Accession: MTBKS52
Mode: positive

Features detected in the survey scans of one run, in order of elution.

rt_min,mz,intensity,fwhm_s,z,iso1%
16.18,699.630,1.5e1,8,-,-
16.18,470.495,1.3e1,3,-,-
16.18,115.965,1.1e1,3,-,-
16.19,602.563,3.7e1,7,-,-
16.19,677.670,2.8e1,6,-,-
16.19,223.991,2.7e1,6,-,-
16.19,744.743,1.6e1,5,-,-
16.20,656.625,2.2e1,6,-,-
16.21,524.518,4.3e1,13,-,-
16.21,619.591,3.7e1,7,-,-
16.21,406.332,2.6e1,6,-,-
16.21,140.999,2.5e1,11,-,-
16.21,384.349,1.3e1,4,-,-
16.21,599.613,9.1e0,5,-,-
16.22,522.496,3.3e1,9,-,-
16.22,635.624,3.0e1,7,-,-
16.22,687.652,2.2e1,11,-,-
16.22,587.528,2.2e1,3,-,-
16.22,656.609,2.2e1,4,-,-
16.22,136.026,1.4e1,9,-,-
16.22,149.027,1.3e1,7,-,-
16.22,683.706,1.1e1,4,-,-
16.23,644.616,3.7e1,8,-,-
16.23,243.894,3.3e1,4,-,-
16.23,223.998,1.9e1,4,-,-
16.23,715.206,1.7e1,3,-,-
16.23,544.478,1.3e1,4,-,-
16.24,571.485,1.1e1,6,-,-
16.24,596.614,4.2e1,8,-,-
16.24,593.576,3.5e1,15,-,-
16.24,475.401,6.5e0,4,-,-
16.25,651.651,2.9e1,6,-,-
16.25,673.640,2.9e1,4,-,-
16.25,539.542,2.7e1,8,-,-
16.25,535.492,2.2e1,9,-,-
16.25,561.510,1.7e1,5,-,-
16.25,533.495,1.3e1,5,-,-
16.26,638.647,3.9e1,6,-,-
16.26,581.590,3.8e1,10,-,-
16.26,595.597,3.5e1,14,-,-
16.26,660.648,3.5e1,11,-,-
16.26,560.514,2.7e1,3,-,-
16.26,643.600,2.3e1,4,-,-
16.26,675.661,2.1e1,4,-,-
16.27,621.607,3.7e1,8,-,-
16.27,522.506,2.8e1,8,-,-
16.27,591.562,2.8e1,8,-,-
16.27,641.563,1.9e1,4,-,-
16.27,559.491,1.8e1,7,-,-
16.27,500.512,1.5e1,9,-,-
16.27,171.149,8.1e0,4,-,-
16.28,676.657,4.1e1,7,-,-
16.28,586.540,2.5e1,6,-,-
16.28,542.555,1.9e1,3,-,-
16.28,712.666,1.7e1,5,-,-
16.28,719.700,1.4e1,4,-,-
16.28,228.207,1.0e1,5,-,-
16.28,392.304,8.1e0,5,-,-
16.28,481.429,8.0e0,5,-,-
16.29,520.483,2.7e1,4,-,-
16.29,537.517,2.5e1,4,-,-
16.29,689.670,2.1e1,8,-,-
16.29,532.485,1.8e1,7,-,-
16.29,518.469,1.4e1,4,-,-
16.29,588.539,3.7e1,12,-,-
16.29,540.541,3.6e1,8,-,-
16.29,510.506,2.8e1,5,-,-
16.29,645.609,2.3e1,6,-,-
16.29,718.720,1.6e1,5,-,-
16.29,701.639,1.5e1,5,-,-
16.29,339.344,1.4e1,5,-,-
16.29,110.024,8.1e0,7,-,-
16.30,536.522,3.2e1,2,-,-
16.30,549.508,1.9e1,3,-,-
16.30,506.463,1.7e1,3,-,-
16.31,650.661,4.3e1,3,-,-
16.31,498.513,1.9e1,5,-,-
16.31,105.958,1.5e1,8,-,-
16.32,540.550,4.0e1,11,-,-
16.32,633.597,3.1e1,3,-,-
16.32,556.587,2.4e1,4,-,-
16.32,509.480,2.2e1,6,-,-
16.33,146.986,4.3e1,25,-,-
16.33,575.524,2.6e1,11,-,-
16.33,182.195,2.4e1,3,-,-
16.33,560.505,2.3e1,4,-,-
16.33,512.522,2.0e1,3,-,-
16.33,706.719,1.8e1,4,-,-
16.33,747.708,1.6e1,5,-,-
16.33,284.913,1.1e1,3,-,-
16.34,605.585,4.4e1,4,-,-
16.34,602.564,3.9e1,5,-,-
16.34,672.632,2.9e1,4,-,-
16.34,573.526,1.4e1,10,-,-
16.35,576.551,4.4e1,5,-,-
16.35,630.588,4.1e1,5,-,-
16.35,567.562,3.5e1,5,-,-
16.35,633.611,3.1e1,6,-,-
16.35,714.688,1.7e1,13,-,-
16.35,186.987,1.6e1,6,-,-
16.35,493.461,1.3e1,4,-,-
16.35,497.493,1.2e1,8,-,-
16.35,526.421,1.2e1,4,-,-
16.35,554.570,4.3e1,3,-,-
16.35,582.603,4.1e1,4,-,-
16.35,184.990,3.6e1,13,-,-
16.35,615.547,2.3e1,4,-,-
16.35,642.593,2.2e1,4,-,-
16.35,612.633,2.0e1,5,-,-
16.35,709.668,1.5e1,5,-,-
16.35,504.442,1.3e1,5,-,-
16.35,259.162,1.2e1,4,-,-
16.35,113.014,1.0e1,6,-,-
16.36,586.533,2.0e1,5,-,-
16.36,639.671,1.5e1,5,-,-
16.36,585.502,1.3e1,4,-,-
16.37,591.553,3.2e1,4,-,-
16.37,629.589,2.5e1,11,-,-
16.37,518.461,1.2e1,2,-,-
16.37,112.521,1.2e1,13,-,-
16.37,703.623,9.1e0,4,-,-
16.37,408.367,8.1e0,3,-,-
16.38,608.604,4.7e1,4,-,-
16.38,550.537,4.2e1,6,-,-
16.38,607.600,3.9e1,8,-,-
16.38,644.600,3.4e1,3,-,-
16.38,577.541,3.3e1,6,-,-
16.38,677.654,1.9e1,3,-,-
16.38,140.996,1.4e1,3,-,-
16.38,703.682,1.3e1,7,-,-
16.38,145.957,1.1e1,13,-,-
16.38,129.990,1.1e1,5,-,-
16.39,686.642,2.6e1,4,-,-
16.39,760.790,7.1e0,5,-,-
16.40,616.573,3.8e1,6,-,-
16.40,548.512,3.7e1,9,-,-
16.40,609.618,3.1e1,7,-,-
16.40,638.223,2.6e1,10,-,-
16.40,570.464,2.4e1,3,-,-
16.40,583.592,2.3e1,5,-,-
16.40,510.503,2.9e1,4,-,-
16.40,563.531,2.5e1,4,-,-
16.40,533.477,1.9e1,5,-,-
16.40,688.664,1.9e1,3,-,-
16.40,613.172,1.7e1,5,-,-
16.40,509.499,1.4e1,5,-,-
16.40,527.438,1.0e1,4,-,-
16.41,624.634,3.7e1,5,-,-
16.41,102.133,3.7e1,5,-,-
16.41,551.525,3.2e1,4,-,-
16.41,579.570,2.9e1,7,-,-
16.41,391.293,1.7e1,5,-,-
16.41,542.570,1.6e1,5,-,-
16.41,532.502,1.5e1,4,-,-
16.41,523.507,1.2e1,6,-,-
16.41,759.746,9.6e0,4,-,-
16.42,611.189,4.1e1,9,-,-
16.42,610.622,3.8e1,5,-,-
16.42,102.130,3.1e1,20,-,-
16.42,236.182,5.1e0,6,-,-
16.43,672.618,2.6e1,4,-,-
16.43,273.173,2.5e1,6,-,-
16.43,523.518,1.7e1,5,-,-
16.43,215.131,1.5e1,9,-,-
16.44,550.530,4.0e1,11,-,-
16.44,676.673,3.3e1,4,-,-
16.44,612.181,3.0e1,5,-,-
16.44,483.440,1.1e1,6,-,-
16.44,124.096,1.0e1,7,-,-
16.44,486.495,9.3e0,9,-,-
16.45,578.556,4.5e1,7,-,-
16.45,631.591,2.8e1,12,-,-
16.45,539.530,2.3e1,9,-,-
16.45,641.520,1.4e1,5,-,-
16.46,610.608,3.6e1,2,-,-
16.46,589.545,3.1e1,8,-,-
16.46,657.615,2.0e1,3,-,-
16.46,571.508,1.7e1,4,-,-
16.46,712.667,1.6e1,5,-,-
16.46,505.447,1.5e1,3,-,-
16.46,707.715,1.2e1,3,-,-
16.46,716.175,9.1e0,4,-,-
16.46,646.615,4.3e1,2,-,-
16.46,656.606,2.5e1,5,-,-
16.46,698.628,1.7e1,4,-,-
16.46,140.997,1.6e1,5,-,-
16.47,146.982,4.2e1,3,-,-
16.47,548.516,3.8e1,8,-,-
16.47,687.648,1.8e1,4,-,-
16.47,497.496,1.2e1,7,-,-
16.48,664.672,3.5e1,6,-,-
16.48,598.596,2.8e1,5,-,-
16.48,690.694,2.3e1,6,-,-
16.48,182.971,1.9e1,5,-,-
16.48,507.481,1.1e1,4,-,-
16.48,141.962,1.1e1,8,-,-
16.49,660.638,4.2e1,7,-,-
16.49,630.597,4.1e1,12,-,-
16.49,633.599,3.4e1,7,-,-
16.49,581.588,3.2e1,11,-,-
